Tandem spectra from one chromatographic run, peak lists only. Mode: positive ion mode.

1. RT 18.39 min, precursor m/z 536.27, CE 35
{"mass": [339.24,374.11,387.09,407.89,470.40,489.05,517.07,518.42,519.22,523.18],
 "ab": [44,26,81,29,29,39,77,100,52,29]}

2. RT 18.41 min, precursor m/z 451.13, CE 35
{"mass": [243.12,271.16,289.00,331.18,390.92,415.08,433.10],
 "ab": [8,24,100,9,2,3,6]}

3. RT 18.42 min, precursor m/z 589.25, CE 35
{"mass": [181.08,265.23,307.13,373.10,377.29,455.40,535.22,552.49,553.10,570.83],
 "ab": [5,10,7,10,6,8,9,9,28,100]}

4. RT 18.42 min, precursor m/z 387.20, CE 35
{"mass": [123.13,149.12,189.21,207.17,225.08,333.17,351.16,352.18,369.13,370.20],
 "ab": [7,4,6,61,56,10,63,6,100,12]}

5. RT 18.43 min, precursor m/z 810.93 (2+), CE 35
{"mass": [666.10,680.05,681.02,722.67,736.62,737.62,788.54,793.15,1164.61,1165.60],
 "ab": [18,54,12,12,100,21,11,11,18,12]}

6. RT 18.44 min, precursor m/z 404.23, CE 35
{"mass": [156.21,177.06,189.16,207.22,225.09,359.18,368.12,368.88,386.18,387.24],
 "ab": [10,15,63,26,100,10,9,36,14,23]}

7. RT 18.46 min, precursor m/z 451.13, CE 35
{"mass": [243.18,271.01,289.06,313.19,331.08,415.12,433.18,434.07],
 "ab": [8,30,100,2,10,6,6,2]}

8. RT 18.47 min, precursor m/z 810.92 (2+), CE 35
{"mass": [666.14,680.12,681.12,722.77,736.62,737.61,788.18,1065.54,1164.57,1165.65],
 "ab": [19,56,11,16,100,20,18,10,18,10]}

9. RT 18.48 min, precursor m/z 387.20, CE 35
{"mass": [149.23,161.14,165.07,189.11,207.19,225.05,313.89,351.20,368.51,369.20],
 "ab": [7,13,9,10,100,52,7,21,17,54]}

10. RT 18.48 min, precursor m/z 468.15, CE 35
{"mass": [280.19,289.17,305.30,316.15,396.77,403.14,423.12,448.63,449.48,450.70],
 "ab": [6,72,8,11,10,14,10,20,23,100]}

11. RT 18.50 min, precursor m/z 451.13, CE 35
{"mass": [243.16,271.13,289.09,313.20,331.03,355.05,415.09,433.09],
 "ab": [7,28,100,2,8,3,5,8]}

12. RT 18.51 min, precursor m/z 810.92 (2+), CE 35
{"mass": [666.16,680.10,681.06,722.63,736.60,737.58,787.94,788.61,1164.57,1165.54],
 "ab": [18,62,9,12,100,27,13,11,20,15]}

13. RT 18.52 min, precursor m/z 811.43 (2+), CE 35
{"mass": [666.11,680.08,681.06,722.66,736.68,737.63,788.21,1164.59,1165.63,1221.63],
 "ab": [14,57,14,14,100,25,26,20,12,11]}

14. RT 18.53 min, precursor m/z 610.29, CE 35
{"mass": [195.12,365.32,368.27,397.26,398.32,436.24,448.26,449.29,577.33,578.33],
 "ab": [13,15,12,100,24,13,89,24,24,7]}

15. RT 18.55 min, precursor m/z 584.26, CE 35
{"mass": [207.09,224.99,243.00,351.30,367.76,368.69,386.40,387.04,403.91,404.84],
 "ab": [18,33,33,7,3,28,15,91,12,100]}

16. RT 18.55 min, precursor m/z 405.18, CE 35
{"mass": [207.17,209.13,225.05,226.07,243.06,370.13,386.43,387.09,388.16,388.99],
 "ab": [20,32,100,12,17,10,34,62,9,8]}

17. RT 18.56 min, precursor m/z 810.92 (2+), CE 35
{"mass": [666.07,680.13,681.25,722.70,736.61,737.43,788.58,793.20,1164.58,1165.60],
 "ab": [21,68,9,17,100,19,13,11,24,12]}

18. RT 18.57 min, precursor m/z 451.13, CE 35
{"mass": [209.20,271.14,288.43,289.09,290.13,331.19,388.51,415.08,428.43,433.31],
 "ab": [11,26,24,100,10,13,10,17,16,39]}

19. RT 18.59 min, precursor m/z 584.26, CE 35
{"mass": [207.15,225.03,242.36,242.97,351.19,368.68,386.27,387.04,404.08,404.85],
 "ab": [21,30,4,33,7,38,11,100,23,99]}

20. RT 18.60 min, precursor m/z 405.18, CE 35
{"mass": [207.09,209.27,225.13,226.10,242.77,335.20,369.30,370.57,387.04,388.22],
 "ab": [22,100,96,17,11,14,7,6,92,9]}

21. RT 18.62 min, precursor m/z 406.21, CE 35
{"mass": [131.07,191.25,209.16],
 "ab": [5,3,100]}

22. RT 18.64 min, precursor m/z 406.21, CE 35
{"mass": [131.11,191.24,209.17],
 "ab": [5,3,100]}

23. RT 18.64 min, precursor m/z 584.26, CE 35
{"mass": [207.08,225.06,242.91,351.12,368.50,369.26,386.42,387.09,404.18,404.85],
 "ab": [17,37,33,10,26,7,12,100,21,100]}

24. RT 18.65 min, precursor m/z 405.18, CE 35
{"mass": [131.06,156.31,191.20,209.21,224.98,246.08,308.03,318.27,386.62,387.22],
 "ab": [5,3,5,100,7,3,3,3,7,9]}

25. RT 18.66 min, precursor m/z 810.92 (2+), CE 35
{"mass": [666.04,680.06,722.69,736.63,737.53,788.29,1065.49,1164.58,1165.55,1221.60],
 "ab": [14,58,14,100,17,14,10,17,14,9]}

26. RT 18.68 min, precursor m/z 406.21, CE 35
{"mass": [131.09,191.21,209.15],
 "ab": [6,4,100]}

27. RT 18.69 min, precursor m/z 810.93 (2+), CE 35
{"mass": [666.11,679.90,680.55,722.61,728.12,736.64,737.56,788.07,1164.58,1165.67],
 "ab": [11,35,32,14,8,100,18,12,19,8]}

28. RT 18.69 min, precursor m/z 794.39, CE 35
{"mass": [388.14,405.84,599.89,650.86,668.94,680.77,692.93,711.88,713.41,753.64],
 "ab": [38,67,100,53,31,76,50,33,28,69]}

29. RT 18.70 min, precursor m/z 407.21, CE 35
{"mass": [131.09,209.14,210.18,388.15],
 "ab": [3,100,10,3]}

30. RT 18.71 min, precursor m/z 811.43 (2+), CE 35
{"mass": [666.60,680.07,680.97,722.66,736.64,737.62,788.10,1065.53,1164.51,1165.51],
 "ab": [10,50,11,13,100,21,17,8,16,10]}

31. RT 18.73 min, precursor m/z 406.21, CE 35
{"mass": [131.17,191.24,209.11,227.15,387.31,388.47],
 "ab": [7,4,100,2,3,4]}

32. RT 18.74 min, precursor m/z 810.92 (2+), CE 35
{"mass": [679.84,680.57,722.40,723.23,736.61,737.47,788.08,1065.49,1164.59,1165.59],
 "ab": [39,45,12,15,100,22,17,12,20,13]}

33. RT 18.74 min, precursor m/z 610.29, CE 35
{"mass": [195.22,365.28,368.19,396.48,397.30,398.30,436.31,448.27,449.29,577.36],
 "ab": [15,11,12,10,95,26,14,100,22,23]}

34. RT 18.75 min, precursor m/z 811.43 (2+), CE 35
{"mass": [666.17,680.07,681.05,722.74,736.60,737.60,788.12,793.16,1164.62,1165.54],
 "ab": [13,51,14,17,100,22,14,9,18,11]}

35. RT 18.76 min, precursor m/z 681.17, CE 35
{"mass": [271.10,272.09,433.23,434.20,519.09,520.09,595.04],
 "ab": [100,12,38,6,32,6,3]}

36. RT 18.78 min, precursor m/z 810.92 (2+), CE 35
{"mass": [665.93,679.88,680.57,722.62,736.34,737.09,788.14,1164.54,1165.55,1221.62],
 "ab": [22,63,65,31,95,100,31,35,18,16]}

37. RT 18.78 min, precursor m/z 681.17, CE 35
{"mass": [271.13,272.24,433.18,434.32,519.03,520.14,594.93],
 "ab": [100,14,40,7,33,9,6]}

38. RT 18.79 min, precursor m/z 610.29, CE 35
{"mass": [195.06,365.27,368.19,396.50,397.33,398.28,436.29,448.27,449.27,577.31],
 "ab": [14,12,12,10,100,27,13,93,26,24]}

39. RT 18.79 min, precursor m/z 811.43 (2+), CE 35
{"mass": [665.86,666.60,680.08,681.05,722.62,736.38,737.13,788.14,1164.53,1165.57],
 "ab": [17,16,85,19,30,83,100,25,28,17]}

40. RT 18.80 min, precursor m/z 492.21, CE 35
{"mass": [149.15,191.17,209.11,210.16,345.39,421.22,439.06,456.98,458.11,474.12],
 "ab": [5,11,100,10,3,7,19,17,3,13]}

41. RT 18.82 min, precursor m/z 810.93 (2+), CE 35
{"mass": [666.07,680.06,681.10,722.67,736.63,737.52,788.67,1164.53,1165.54,1221.63],
 "ab": [21,61,15,14,100,22,13,17,11,10]}

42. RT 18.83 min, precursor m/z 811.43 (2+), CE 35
{"mass": [666.16,680.11,681.13,723.07,736.63,737.58,788.18,1164.62,1165.54,1221.64],
 "ab": [18,55,11,9,100,19,18,17,12,9]}

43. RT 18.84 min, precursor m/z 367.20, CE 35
{"mass": [141.10,187.08,205.04,312.30,323.87,330.53,348.40,349.23,350.49,351.51],
 "ab": [19,46,100,7,11,3,21,15,4,7]}

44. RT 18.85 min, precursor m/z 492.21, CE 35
{"mass": [149.22,191.17,209.24,210.29,421.10,439.13,456.67,457.32,472.98,474.31],
 "ab": [5,8,100,13,6,15,10,11,5,15]}

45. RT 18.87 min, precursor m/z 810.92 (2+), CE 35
{"mass": [665.85,679.87,680.53,722.61,736.64,737.58,788.66,1164.56,1165.63,1221.66],
 "ab": [12,38,33,20,100,18,13,19,12,12]}

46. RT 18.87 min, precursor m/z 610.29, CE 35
{"mass": [195.12,236.26,365.24,368.29,397.24,398.30,436.30,448.25,449.26,577.31],
 "ab": [16,7,13,10,100,22,13,94,22,27]}

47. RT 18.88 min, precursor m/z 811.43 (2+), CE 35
{"mass": [666.13,680.09,681.02,722.60,736.38,737.07,788.11,1065.55,1164.55,1165.61],
 "ab": [23,89,23,28,96,100,29,16,33,19]}

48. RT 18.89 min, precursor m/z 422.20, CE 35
{"mass": [161.18,165.16,189.12,207.10,225.03,242.85],
 "ab": [4,5,2,27,60,100]}

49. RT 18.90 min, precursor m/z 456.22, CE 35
{"mass": [315.20,316.28,410.26,411.23,428.29,429.39,439.11,440.12],
 "ab": [100,17,3,6,45,12,37,7]}

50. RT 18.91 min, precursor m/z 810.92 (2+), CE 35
{"mass": [666.05,680.05,681.06,722.63,736.63,737.60,787.86,1164.57,1165.59,1221.61],
 "ab": [14,60,14,20,100,18,9,18,11,9]}

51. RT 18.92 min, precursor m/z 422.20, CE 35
{"mass": [161.15,165.13,207.16,224.99,242.89,387.20,404.78],
 "ab": [3,6,25,54,100,2,2]}

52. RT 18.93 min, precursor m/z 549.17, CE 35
{"mass": [255.15,256.22,322.19,417.06,418.16,532.06],
 "ab": [100,13,2,90,14,3]}

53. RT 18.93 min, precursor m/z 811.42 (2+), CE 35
{"mass": [666.18,680.17,681.10,722.40,736.39,737.07,788.08,1164.57,1165.53,1221.56],
 "ab": [29,91,19,16,100,100,30,31,21,17]}

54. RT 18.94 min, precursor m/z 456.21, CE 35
{"mass": [315.21,316.33,411.35,428.25,429.23,439.14,440.16],
 "ab": [100,17,7,46,10,38,9]}

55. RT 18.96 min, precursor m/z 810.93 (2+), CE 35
{"mass": [666.04,680.10,681.10,722.66,736.63,737.48,788.01,793.50,1164.58,1165.62],
 "ab": [19,64,12,19,100,24,13,12,17,10]}

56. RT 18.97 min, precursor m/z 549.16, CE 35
{"mass": [255.13,256.16,322.18,417.05,418.17,532.04],
 "ab": [100,13,3,81,13,7]}

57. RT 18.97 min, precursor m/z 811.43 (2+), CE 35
{"mass": [666.13,680.10,681.07,722.65,736.65,737.64,788.07,793.26,1164.56,1165.55],
 "ab": [12,57,12,15,100,19,18,11,19,10]}

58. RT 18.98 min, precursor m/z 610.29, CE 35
{"mass": [195.12,236.22,365.23,368.25,397.21,398.26,436.31,448.23,449.26,577.27],
 "ab": [18,8,12,10,97,26,13,100,23,20]}

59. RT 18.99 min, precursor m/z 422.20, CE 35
{"mass": [165.14,207.07,225.13,242.85,244.12,354.90,386.96,403.14,403.86,404.87],
 "ab": [5,24,53,100,3,2,9,2,5,6]}

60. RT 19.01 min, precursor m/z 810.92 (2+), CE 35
{"mass": [666.13,679.87,680.55,723.15,736.65,737.65,788.12,1164.67,1165.69,1221.66],
 "ab": [16,37,32,10,100,11,18,23,10,9]}

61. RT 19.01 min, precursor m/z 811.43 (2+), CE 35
{"mass": [666.08,679.86,680.54,722.68,736.66,737.59,788.14,1065.51,1164.61,1165.65],
 "ab": [12,34,32,14,100,22,21,10,22,11]}

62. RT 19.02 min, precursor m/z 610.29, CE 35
{"mass": [195.09,365.26,368.13,397.21,398.29,436.31,448.21,449.22,577.34,578.37],
 "ab": [16,13,10,100,27,13,98,24,24,9]}

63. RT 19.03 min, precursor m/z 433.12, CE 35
{"mass": [271.11,272.26],
 "ab": [100,15]}

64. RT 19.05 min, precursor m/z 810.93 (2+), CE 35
{"mass": [666.20,680.11,681.16,736.36,737.10,788.09,1065.51,1164.61,1165.59,1221.62],
 "ab": [30,100,18,96,93,24,14,27,20,14]}

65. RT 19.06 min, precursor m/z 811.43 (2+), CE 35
{"mass": [666.11,680.13,681.03,722.68,736.64,737.52,788.13,1065.56,1164.63,1165.69],
 "ab": [16,59,9,18,100,28,19,9,15,14]}

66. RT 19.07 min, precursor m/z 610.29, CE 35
{"mass": [195.16,236.28,365.33,368.15,397.27,398.30,436.20,448.22,449.32,577.36],
 "ab": [16,9,15,12,100,28,19,97,27,35]}

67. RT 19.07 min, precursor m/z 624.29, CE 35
{"mass": [209.24,381.14,395.27,413.21,457.25,475.13,593.34,605.92,607.32,608.32],
 "ab": [25,7,22,50,10,7,11,8,100,10]}

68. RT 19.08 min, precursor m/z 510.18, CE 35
{"mass": [205.23,209.12,235.07,357.15,371.24,387.04,388.40,389.07,390.16,491.06],
 "ab": [22,100,44,36,43,32,28,48,24,59]}

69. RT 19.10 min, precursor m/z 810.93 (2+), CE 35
{"mass": [665.80,666.57,679.86,680.52,722.65,736.63,737.59,788.26,1164.57,1165.60],
 "ab": [9,9,33,28,14,100,17,16,17,11]}

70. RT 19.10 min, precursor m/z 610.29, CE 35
{"mass": [195.12,236.16,365.17,368.33,397.20,398.26,436.29,448.29,449.32,577.30],
 "ab": [16,9,15,8,97,24,8,100,22,22]}

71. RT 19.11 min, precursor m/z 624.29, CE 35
{"mass": [209.24,227.25,381.23,395.36,413.38,457.22,474.88,593.21,606.37,607.36],
 "ab": [48,7,10,13,42,13,16,16,8,100]}

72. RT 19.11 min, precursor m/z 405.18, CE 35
{"mass": [201.20,201.84,225.18,226.78,243.08,360.16,368.57,386.08,386.97,387.93],
 "ab": [6,6,26,10,7,6,6,34,100,14]}

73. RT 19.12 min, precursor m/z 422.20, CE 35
{"mass": [225.04,242.90,351.26,367.92,368.73,386.38,387.03,388.19,404.14,404.95],
 "ab": [11,54,6,13,50,20,100,3,17,83]}

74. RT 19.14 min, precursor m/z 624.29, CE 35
{"mass": [209.14,227.15,381.20,395.35,413.25,439.03,457.02,475.05,593.37,607.36],
 "ab": [100,16,11,18,36,12,20,30,11,65]}

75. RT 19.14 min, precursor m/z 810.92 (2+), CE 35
{"mass": [666.03,680.12,681.10,722.75,736.67,737.58,788.17,1065.45,1164.56,1165.60],
 "ab": [21,56,14,20,100,18,16,8,16,13]}

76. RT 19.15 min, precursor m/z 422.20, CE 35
{"mass": [225.06,242.87,351.25,367.51,368.66,386.37,387.03,403.43,404.27,404.92],
 "ab": [9,66,10,4,58,25,100,8,19,88]}

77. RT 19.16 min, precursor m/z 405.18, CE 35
{"mass": [207.06,225.01,275.81,324.76,360.38,368.56,369.95,385.77,386.76,387.51],
 "ab": [12,25,9,10,31,13,44,11,100,36]}

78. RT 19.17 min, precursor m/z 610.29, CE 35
{"mass": [195.06,365.32,368.17,397.30,398.28,436.32,448.27,449.29,577.34,578.32],
 "ab": [16,11,15,100,24,12,99,18,26,10]}

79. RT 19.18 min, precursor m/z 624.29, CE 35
{"mass": [209.24,227.16,341.24,345.17,381.12,413.25,439.28,457.08,474.93,607.43],
 "ab": [100,12,8,10,6,13,12,26,36,24]}

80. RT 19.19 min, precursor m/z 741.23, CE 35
{"mass": [287.13,433.17,449.11,595.00],
 "ab": [100,4,13,20]}

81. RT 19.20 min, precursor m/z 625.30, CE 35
{"mass": [209.21,210.24,227.08,341.18,381.20,413.29,439.10,456.99,474.97,607.37],
 "ab": [100,10,13,10,10,12,11,24,38,21]}

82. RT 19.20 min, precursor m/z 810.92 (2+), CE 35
{"mass": [666.08,680.06,681.04,736.35,737.09,788.09,1065.54,1164.65,1165.59,1221.67],
 "ab": [33,100,17,90,97,27,16,25,18,16]}

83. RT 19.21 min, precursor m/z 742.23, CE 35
{"mass": [287.15,288.21,433.26,449.03,594.88,596.01],
 "ab": [100,10,4,15,24,3]}

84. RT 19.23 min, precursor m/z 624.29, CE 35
{"mass": [209.29,227.14,341.20,345.04,413.26,421.22,439.18,457.06,475.11,607.50],
 "ab": [100,15,11,9,10,6,12,26,28,18]}

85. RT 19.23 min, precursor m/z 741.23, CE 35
{"mass": [287.11,433.25,449.02,594.97],
 "ab": [100,3,16,23]}

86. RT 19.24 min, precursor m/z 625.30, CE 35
{"mass": [209.18,210.23,227.14,341.19,345.00,413.45,439.13,457.09,474.94,607.30],
 "ab": [100,10,12,9,11,8,13,27,36,22]}

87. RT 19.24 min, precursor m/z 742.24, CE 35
{"mass": [287.14,288.21,433.09,449.07,450.13,594.94,596.11],
 "ab": [100,9,4,15,2,23,4]}

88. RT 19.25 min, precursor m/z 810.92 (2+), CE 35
{"mass": [666.16,680.07,681.07,722.58,736.35,737.14,788.12,1065.63,1164.55,1165.57],
 "ab": [24,90,26,25,83,100,25,17,29,19]}

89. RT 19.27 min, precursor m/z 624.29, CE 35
{"mass": [191.22,209.20,227.05,341.19,345.02,413.43,439.15,457.09,474.98,607.39],
 "ab": [7,100,14,11,8,16,15,26,29,38]}

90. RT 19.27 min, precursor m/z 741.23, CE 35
{"mass": [287.07,433.14,449.02,594.92],
 "ab": [100,4,15,22]}

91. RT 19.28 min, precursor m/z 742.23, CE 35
{"mass": [287.12,288.12,432.98,449.02,450.05,594.94,596.01],
 "ab": [100,10,4,14,2,27,4]}

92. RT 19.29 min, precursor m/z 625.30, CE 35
{"mass": [209.20,227.19,345.07,380.99,413.26,439.20,457.02,475.09,607.33,608.35],
 "ab": [100,10,10,10,30,10,22,25,51,21]}

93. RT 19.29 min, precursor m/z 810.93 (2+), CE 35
{"mass": [665.91,680.06,681.02,722.67,736.40,737.13,788.13,793.31,1164.59,1165.54],
 "ab": [18,94,24,33,100,81,24,16,30,14]}

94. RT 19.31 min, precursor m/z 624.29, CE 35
{"mass": [209.25,227.21,381.19,395.27,413.32,439.31,457.01,474.96,593.32,607.38],
 "ab": [69,8,12,23,39,6,15,21,17,100]}

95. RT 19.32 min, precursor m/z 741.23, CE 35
{"mass": [287.08,288.08,433.20,449.08,594.98],
 "ab": [100,2,5,17,19]}

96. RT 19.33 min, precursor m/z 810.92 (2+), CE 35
{"mass": [665.84,679.85,680.58,722.64,736.63,737.50,788.20,1164.59,1165.57,1221.59],
 "ab": [11,34,35,15,100,15,15,17,10,9]}

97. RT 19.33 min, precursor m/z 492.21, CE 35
{"mass": [163.05,191.26,209.10,227.12,288.92,307.00,395.15,421.13,438.86,456.91],
 "ab": [9,12,17,100,30,12,9,20,39,36]}

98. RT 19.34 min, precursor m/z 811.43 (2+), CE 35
{"mass": [666.10,680.08,681.05,722.62,736.64,737.61,788.13,793.47,1164.59,1165.56],
 "ab": [15,57,13,14,100,19,15,10,18,14]}

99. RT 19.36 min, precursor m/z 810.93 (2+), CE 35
{"mass": [665.87,666.61,679.80,680.61,722.41,723.18,736.36,737.10,787.96,1164.65],
 "ab": [21,18,58,59,23,21,98,100,19,35]}

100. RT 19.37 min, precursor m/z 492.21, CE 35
{"mass": [191.28,209.21,227.14,228.16,288.87,395.26,421.27,438.99,456.98,457.97],
 "ab": [12,13,100,5,5,9,19,24,34,6]}

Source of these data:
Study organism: Glycine max
Instrument: LTQ-FT (Thermo Fisher Scientific)
This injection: tissue: green seed; cultivar: Kamogawashichiri; organism: Glycine max
Dataset: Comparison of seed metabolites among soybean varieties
